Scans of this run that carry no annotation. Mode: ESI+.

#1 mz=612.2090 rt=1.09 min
Product m/z	int
120.084	11
144.067	6
164.095	6
166.083	14
231.037	9
264.131	12
292.115	22
293.128	8
310.128	100
311.131	11
328.139	10
479.129	9
592.197	7

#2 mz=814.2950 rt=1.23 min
Product m/z	int
166.085	10
167.089	7
178.091	8
245.097	7
292.103	6
310.125	100
311.134	15
472.180	34
473.179	12
486.055	8
606.910	6
625.016	6
634.237	12
643.996	9
690.211	5
742.165	5
796.260	8

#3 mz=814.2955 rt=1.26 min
Product m/z	int
85.036	5
120.075	8
130.057	5
132.079	4
145.050	9
178.086	11
208.056	6
274.106	8
282.136	6
293.112	4
310.128	100
311.129	19
454.166	6
472.184	28
634.222	7
642.914	5
796.303	9
814.291	5

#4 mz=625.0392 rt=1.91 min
Product m/z	int
204.968	1
289.936	1
291.936	1
331.958	2
349.963	1
351.960	1
393.967	3
413.978	2
415.971	3
416.950	2
455.987	2
457.983	2
475.992	2
477.990	4
478.992	2
540.006	13
541.002	3
558.014	3
622.027	100
623.028	27

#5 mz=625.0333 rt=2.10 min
Product m/z	int
125.993	1
248.914	1
289.937	2
290.924	1
331.952	2
333.952	1
351.960	3
371.962	1
393.964	4
394.973	1
413.979	3
416.964	1
455.984	2
457.982	2
475.991	5
477.989	7
478.977	1
540.003	13
541.001	4
558.018	4
559.017	1
622.027	100
623.029	27

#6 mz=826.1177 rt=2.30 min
Product m/z	int
145.042	3
146.063	5
159.096	4
188.071	51
205.096	22
206.093	7
319.044	2
405.090	2
420.083	3
433.154	2
584.916	3
622.026	100
623.034	20
624.037	3
666.213	2
732.014	3

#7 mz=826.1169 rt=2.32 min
Product m/z	int
132.080	2
144.082	2
146.061	3
152.053	2
188.071	50
189.071	5
205.098	33
206.087	2
389.140	2
436.939	2
622.026	100
623.030	19
624.021	2
625.048	2
645.034	2
685.049	2

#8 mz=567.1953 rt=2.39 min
Product m/z	int
84.082	9
127.046	6
140.077	5
153.069	7
177.025	7
180.085	35
183.073	8
184.984	8
188.069	16
194.102	24
199.106	5
201.092	6
205.034	6
211.013	6
215.012	7
217.125	6
220.124	5
236.109	8
254.161	6
255.139	6
258.144	7
266.150	6
290.018	6
308.069	6
313.076	6
313.137	100
314.142	14
320.052	7
449.272	6

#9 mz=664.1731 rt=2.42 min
Product m/z	int
130.049	4
142.090	5
159.055	5
177.033	15
184.094	8
209.000	8
231.043	7
254.060	5
259.109	9
261.119	4
293.097	24
294.105	6
295.096	3
306.072	6
325.098	5
335.080	10
336.101	3
384.106	3
385.105	3
401.096	3
420.142	4
437.149	100
438.148	10
439.152	9
491.156	6
503.158	4
535.126	8
548.187	7
550.171	4
566.193	63
567.144	3
567.195	23
568.193	6
589.137	5
622.026	16
664.168	19

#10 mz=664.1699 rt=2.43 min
Product m/z	int
142.085	5
159.058	11
175.052	5
177.032	17
184.094	11
199.072	3
209.010	3
231.040	10
254.059	4
259.111	17
261.124	10
288.071	6
293.098	35
306.077	11
325.101	7
335.079	7
357.088	5
359.101	5
419.143	6
437.150	100
438.151	21
439.151	6
454.142	3
474.153	3
491.160	7
503.165	5
535.128	11
536.132	4
548.183	9
566.193	89
567.197	29
568.193	10
569.183	4
589.134	4
622.034	7
664.167	19

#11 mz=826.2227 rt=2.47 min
Product m/z	int
130.048	9
160.061	9
176.072	12
188.068	28
220.056	12
238.066	21
259.110	31
274.090	55
338.123	8
357.084	20
358.096	11
437.151	69
438.152	9
503.161	78
504.163	26
505.152	11
535.128	100
536.132	15
537.119	14
600.204	16
601.141	8
602.213	8
622.035	22
630.228	16
632.229	8
664.164	8
675.206	9
711.242	11
728.208	11
742.187	37
743.188	14
772.188	44
773.191	12
808.214	27
809.216	13
826.227	17

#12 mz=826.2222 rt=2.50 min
Product m/z	int
130.050	7
176.071	12
226.074	13
227.067	8
238.067	20
256.082	34
259.109	22
274.092	41
294.103	9
349.135	8
357.085	8
432.098	11
437.149	54
438.150	13
439.171	7
503.163	88
504.163	28
505.142	11
505.182	8
535.130	100
536.132	25
537.139	12
566.207	7
601.155	9
623.021	7
630.222	16
664.171	18
710.224	8
711.240	10
742.190	26
772.190	43
773.190	17
774.185	7
808.205	25
809.226	9
826.221	26

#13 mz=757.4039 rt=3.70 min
Product m/z	int
84.085	7
85.034	5
102.056	5
110.071	5
129.105	5
140.065	5
155.084	5
185.095	12
187.109	6
199.106	6
199.173	7
213.161	6
228.086	5
230.110	9
240.139	5
243.132	14
244.093	9
245.100	5
256.163	29
257.169	7
262.103	10
267.187	5
277.152	5
284.156	100
312.185	6
342.204	5
343.160	5
358.151	9
371.176	6
383.225	65
384.231	25
433.178	5
434.705	7
496.314	7
610.358	5
655.951	6

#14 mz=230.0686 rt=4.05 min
Product m/z	int
77.038	2
92.062	2
100.934	3
105.013	3
105.034	100
106.037	24
142.086	2
142.953	2
145.935	2
149.022	2
149.060	52
150.063	9
151.068	2
153.953	2
179.970	2
215.023	4
217.036	2

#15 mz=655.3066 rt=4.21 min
Product m/z	int
86.077	6
86.098	15
104.052	5
110.076	6
120.082	54
121.080	7
129.102	12
157.123	5
177.104	30
191.077	6
205.098	45
206.096	10
214.003	5
217.141	5
228.124	5
233.160	7
242.140	9
245.161	8
251.098	5
262.118	100
264.124	5
273.152	6
281.116	31
305.159	6
318.176	14
339.205	5
347.204	10
357.180	5
364.162	10
376.206	5
393.115	5
441.229	6
452.105	5
561.231	5
595.215	5
653.720	5

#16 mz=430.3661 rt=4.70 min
Product m/z	int
81.075	6
117.035	7
128.064	5
145.099	16
148.087	5
149.022	5
184.076	7
208.209	7
212.142	5
249.234	5
260.204	10
262.213	5
270.174	5
314.256	5
412.347	5
428.209	5
430.365	100

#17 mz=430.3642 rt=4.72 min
Product m/z	int
107.076	7
123.116	10
131.084	6
135.115	6
149.124	5
150.128	6
187.140	4
208.209	15
215.143	5
217.163	6
221.176	6
241.937	5
247.968	5
260.194	14
262.218	9
412.356	11
430.364	100

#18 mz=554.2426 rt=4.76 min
Product m/z	int
104.103	2
111.042	2
147.118	2
148.003	25
150.004	2
184.074	2
220.127	2
241.194	2
253.196	3
257.910	2
262.104	3
337.254	3
338.259	3
359.234	4
395.256	6
413.266	11
414.271	2
437.105	2
462.267	5
484.246	23
485.251	5
500.211	4
502.241	9
503.256	7
518.223	4
519.235	2
520.269	12
522.269	2
536.240	15
538.217	3
538.275	8
539.276	2
540.303	2
541.243	2
551.197	3
554.245	100

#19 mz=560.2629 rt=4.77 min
Product m/z	int
148.003	13
180.055	5
261.103	5
263.190	4
337.248	8
384.116	4
400.108	4
416.138	4
462.214	5
521.164	4
539.221	6
551.194	8
554.250	5
555.254	5
558.241	5
560.262	100

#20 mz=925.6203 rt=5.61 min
Product m/z	int
136.077	11
213.117	4
226.117	4
287.135	5
333.145	4
349.877	4
410.175	4
551.885	4
671.382	4
816.417	5
921.904	9
922.009	100
923.028	23
924.038	11

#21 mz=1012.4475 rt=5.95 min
Product m/z	int
106.068	6
132.990	5
140.072	7
152.072	20
250.045	7
385.277	20
386.273	14
387.283	6
512.214	5
526.243	5
526.289	19
527.296	15
530.197	8
552.185	7
570.210	7
586.288	11
604.241	6
604.302	100
605.307	39
606.301	7
634.246	5
634.311	25
635.308	17
636.309	5
652.327	26
653.325	11
654.337	5
670.339	8
688.344	9
832.375	9
833.394	5
976.450	5
977.425	7
994.440	4
1010.428	5
1012.443	13

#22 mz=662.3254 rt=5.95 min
Product m/z	int
79.056	9
109.033	6
121.099	6
122.064	14
129.056	11
131.087	7
134.064	7
145.099	6
152.070	27
153.077	12
170.073	7
171.098	8
185.140	6
188.090	58
199.143	6
201.172	6
206.102	10
216.057	6
220.037	12
221.036	7
254.161	8
268.056	6
276.060	7
294.081	11
314.101	6
356.188	6
359.257	100
360.261	19
455.208	7
498.751	9
523.353	6
527.255	8
542.239	10
560.269	11
578.286	24
622.030	8

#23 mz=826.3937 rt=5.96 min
Product m/z	int
95.086	6
110.071	5
135.116	7
143.120	5
145.111	4
152.074	5
171.090	5
173.132	5
187.145	8
189.082	4
203.182	9
220.036	30
242.098	5
250.048	8
268.058	13
286.074	6
287.072	4
294.070	4
297.138	4
355.051	4
361.268	100
362.283	26
363.259	4
370.099	5
398.934	4
430.034	4
430.111	12
448.127	7
466.134	8
552.237	4
580.309	11
581.312	4
610.319	9
628.314	7
629.330	4
644.036	5

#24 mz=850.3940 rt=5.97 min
Product m/z	int
107.087	2
120.083	2
152.067	2
157.130	5
159.116	2
161.024	2
174.129	2
198.170	2
220.035	24
221.040	5
222.047	5
224.106	2
250.041	4
252.048	3
268.051	4
291.043	3
383.262	4
385.272	100
386.274	32
387.280	3
390.141	3
412.094	3
422.157	2
430.103	5
448.124	8
452.086	4
466.133	6
488.113	5
526.297	4
604.302	10
605.294	4
634.315	4
652.318	3
814.385	2
815.362	3
833.355	2

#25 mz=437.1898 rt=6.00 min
Product m/z	int
135.087	5
161.103	7
173.140	9
175.033	12
199.151	5
259.093	9
303.114	10
437.190	100

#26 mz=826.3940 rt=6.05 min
Product m/z	int
105.064	3
119.086	4
122.061	6
136.016	4
137.063	4
140.069	8
152.072	39
188.091	8
203.174	4
220.032	10
221.029	4
250.049	4
294.077	5
304.060	4
350.141	11
361.271	65
362.276	14
408.136	4
412.106	5
437.187	6
457.229	4
502.296	6
562.286	17
564.291	4
580.303	100
581.306	19
582.265	5
582.304	6
592.303	5
610.309	19
611.317	11
628.325	16
646.324	6
790.373	11
808.388	6
826.387	11

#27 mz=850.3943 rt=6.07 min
Product m/z	int
122.062	8
140.070	12
152.068	27
153.080	5
170.082	10
188.090	12
220.037	21
250.049	7
332.131	4
350.144	10
351.144	6
385.271	93
386.275	28
390.134	7
437.192	35
438.197	12
481.224	5
524.262	5
526.293	15
586.287	21
587.301	11
604.302	100
605.311	27
606.307	5
634.313	24
635.315	5
652.325	16
736.342	6
796.363	7
808.000	9
814.379	8
815.373	5
832.380	5
848.366	7
848.407	5
850.392	8

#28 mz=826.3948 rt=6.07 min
Product m/z	int
111.084	5
140.071	11
152.071	15
170.083	11
184.079	6
188.090	8
206.109	6
220.035	13
245.105	5
248.112	5
268.057	5
343.258	6
350.146	9
352.082	6
353.170	5
361.275	71
362.276	14
364.891	5
368.146	5
369.160	9
437.194	12
502.282	9
562.258	8
562.292	14
563.292	6
580.301	100
581.305	25
582.309	17
592.299	5
610.312	22
611.315	6
628.321	21
629.316	6
742.368	5
790.381	9
826.386	6

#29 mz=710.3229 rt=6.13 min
Product m/z	int
117.074	5
120.967	4
164.011	11
183.150	3
188.088	4
203.005	3
206.015	26
210.074	5
228.082	23
242.015	4
290.040	30
291.045	4
308.050	22
309.041	4
326.059	100
327.062	19
361.271	4
379.061	4
385.270	11
386.275	5
407.255	15
442.237	4
505.221	17
506.232	8
546.254	8
548.283	8
586.214	4
588.264	5
589.287	5
592.283	3
608.958	3
674.305	4
708.306	5
710.327	20

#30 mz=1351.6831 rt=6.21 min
Product m/z	int
141.054	2
152.071	3
304.082	6
516.305	5
580.297	4
582.313	2
604.310	4
605.304	3
628.330	8
629.323	5
634.317	2
646.334	6
652.325	10
662.313	7
664.279	6
664.345	100
665.075	2
665.274	3
665.353	33
666.359	8
670.342	9
671.339	2
672.314	2
672.356	3
686.331	29
687.331	13
688.252	4
688.345	97
689.351	45
690.352	12
710.330	8
711.326	2
1176.500	2
1312.958	2
1349.718	3

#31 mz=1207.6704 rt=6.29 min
Product m/z	int
104.107	2
184.074	35
330.070	2
516.317	2
520.223	2
520.336	100
521.341	33
522.344	3
542.314	18
543.323	6
544.316	3
686.254	2
688.328	2
708.314	2
710.317	4
711.319	2
732.307	2
949.938	2
1061.612	1
1204.698	2

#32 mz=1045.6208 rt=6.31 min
Product m/z	int
104.112	1
184.073	78
185.073	7
186.077	1
483.232	1
502.328	2
503.332	2
520.336	100
521.344	30
522.345	6
542.322	16
543.321	4
544.339	17
545.342	7
546.337	1
547.333	1
566.325	1
568.337	1
1041.666	2
1042.675	2

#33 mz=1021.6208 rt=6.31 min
Product m/z	int
168.074	2
170.136	2
184.073	95
185.073	9
349.242	2
385.265	3
476.340	2
502.315	2
504.310	3
520.338	100
520.430	2
521.342	34
522.351	5
542.321	13
543.321	7
544.340	5
566.319	2
567.323	1
568.335	2
626.295	2
634.325	2
776.885	2
860.410	2
897.406	2

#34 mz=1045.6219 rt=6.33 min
Product m/z	int
104.106	3
106.066	2
146.978	2
184.073	100
185.080	6
478.308	1
503.288	3
520.337	22
521.337	13
522.341	3
542.317	4
543.330	3
544.338	42
545.334	12
546.332	3
566.313	9
567.316	2
568.338	40
569.342	11
570.341	3
590.300	3
590.326	4
1041.675	1

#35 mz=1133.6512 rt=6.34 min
Product m/z	int
86.096	1
104.108	2
184.073	63
185.075	3
186.078	1
258.111	1
507.249	5
508.257	1
520.342	3
521.341	1
531.246	6
532.251	2
542.323	2
544.343	2
545.341	1
550.327	2
558.350	1
566.321	42
567.325	13
568.230	2
568.339	100
569.343	27
570.351	3
582.358	5
590.321	51
591.324	17
592.334	3
751.419	1
1133.656	15

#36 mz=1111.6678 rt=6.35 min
Product m/z	int
86.095	1
104.108	7
184.074	100
185.077	8
186.076	1
198.089	3
483.254	3
507.251	3
520.332	2
526.335	1
531.247	4
532.256	1
534.346	1
542.320	19
543.323	3
544.338	67
545.343	23
546.334	4
547.341	1
558.355	2
566.321	43
567.319	12
568.241	1
568.338	68
569.341	20
570.343	4
582.357	2
590.321	40
591.327	12
592.338	3
638.338	2
639.332	1
727.411	1
1109.650	13
1111.678	23

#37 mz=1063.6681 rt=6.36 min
Product m/z	int
104.108	21
184.073	100
198.084	4
217.057	3
483.240	5
494.324	3
520.340	68
521.258	3
521.341	21
522.369	5
526.316	4
531.236	3
542.320	50
543.319	11
544.284	3
544.335	73
544.773	4
545.350	20
546.353	4
566.322	21
568.336	7
570.347	6
590.318	18
591.325	3
1061.648	7

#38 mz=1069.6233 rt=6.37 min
Product m/z	int
86.099	1
104.107	16
161.129	1
184.023	2
184.073	69
185.073	4
386.283	1
483.248	8
484.262	2
505.220	2
507.249	1
508.253	2
520.336	15
521.341	10
522.339	2
526.297	3
526.327	5
527.302	2
542.320	67
543.322	24
544.338	100
545.339	23
546.349	5
547.352	2
548.275	9
549.271	4
550.326	1
566.316	11
567.320	5
568.339	82
569.342	24
570.270	2
570.349	7
590.314	4
591.340	1
1065.655	2

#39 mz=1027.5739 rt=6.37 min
Product m/z	int
104.108	2
142.030	3
173.019	3
184.073	4
185.073	3
216.057	2
225.163	2
293.225	6
311.237	5
330.278	3
361.273	18
362.277	4
385.274	21
386.274	7
484.280	11
485.284	3
502.230	3
502.291	75
503.296	25
504.296	6
508.279	18
509.285	4
520.334	18
521.343	24
522.346	10
523.349	5
524.272	20
525.263	6
526.292	100
527.233	3
527.293	28
528.299	9
542.311	4
548.284	6
549.270	3
591.327	3

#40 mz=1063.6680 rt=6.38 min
Product m/z	int
104.108	23
105.108	1
184.072	18
185.074	2
483.245	7
484.251	3
502.327	2
503.326	1
520.337	73
521.341	17
522.345	4
526.331	1
534.350	2
535.352	1
542.318	100
543.321	26
544.337	55
545.339	17
546.344	3
558.364	1
566.319	5
568.346	4
590.321	2
623.435	2
647.438	1
648.437	1
1061.649	15
1063.674	25

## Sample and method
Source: Mus musculus
Instrument: maXis 4G
Treatment: vehicle
Extract: methanol-water (7:3)
Material: liver
Data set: Bile acids gavage experiment
Repository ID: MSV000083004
